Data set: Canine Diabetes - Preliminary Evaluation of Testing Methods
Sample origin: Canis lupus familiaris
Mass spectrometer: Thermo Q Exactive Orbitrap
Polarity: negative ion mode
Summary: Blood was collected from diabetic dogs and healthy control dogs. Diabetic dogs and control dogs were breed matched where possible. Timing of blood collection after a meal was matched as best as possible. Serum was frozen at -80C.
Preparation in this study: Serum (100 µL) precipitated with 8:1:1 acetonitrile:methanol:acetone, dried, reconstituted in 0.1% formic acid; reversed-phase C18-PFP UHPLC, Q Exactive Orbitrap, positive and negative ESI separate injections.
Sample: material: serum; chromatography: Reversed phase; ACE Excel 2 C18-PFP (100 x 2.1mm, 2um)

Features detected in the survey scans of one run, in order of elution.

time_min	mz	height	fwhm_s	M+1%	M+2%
0.74	240.0331	5.1e5	2	-	-
0.74	220.0365	4.1e5	2	-	-
0.74	233.0432	3.0e5	2	-	-
0.74	258.0401	1.7e5	1	-	-
0.74	135.9932	1.6e5	2	-	-
0.74	204.9995	5.4e5	2	-	-
0.74	160.0327	3.3e5	1	-	-
0.74	105.0190	1.5e5	1	-	-
0.75	82.9536	5.9e5	3	-	-
0.75	205.0353	5.6e5	2	-	-
0.75	150.0229	4.9e5	3	-	-
0.75	447.0995	4.4e5	1	-	-
0.75	410.0996	3.7e5	2	-	-
0.75	187.0374	3.0e5	1	-	-
0.75	162.0406	1.5e5	3	-	-
0.75	547.1697	5.6e5	2	-	-
0.75	167.9973	3.1e5	2	-	-
0.75	242.0793	5.2e5	2	-	-
0.75	242.0517	4.4e5	2	-	-
0.75	409.0803	4.2e5	1	-	-
0.75	365.0899	4.0e5	1	-	-
0.75	554.1594	3.4e5	2	-	-
0.75	313.0412	2.5e5	3	-	-
0.75	216.6928	1.7e5	2	-	-
0.75	455.0857	1.2e5	1	-	-
0.76	383.0996	6.3e5	2	-	-
0.76	195.9924	5.3e5	4	-	-
0.76	351.0737	4.3e5	1	-	-
0.76	275.0220	3.3e5	1	-	-
0.76	225.9865	3.3e5	2	-	-
0.76	353.0899	6.3e5	2	-	-
0.76	156.8953	5.6e5	3	-	-
0.76	294.0695	5.3e5	2	-	-
0.76	214.7097	3.5e5	1	-	-
0.76	217.3636	2.5e5	1	-	-
0.76	136.0074	2.4e5	1	-	-
0.76	256.9662	2.0e5	1	-	-
0.76	125.9907	1.7e5	2	-	-
0.76	138.9708	5.6e5	2	-	-
0.76	257.0539	5.5e5	3	-	-
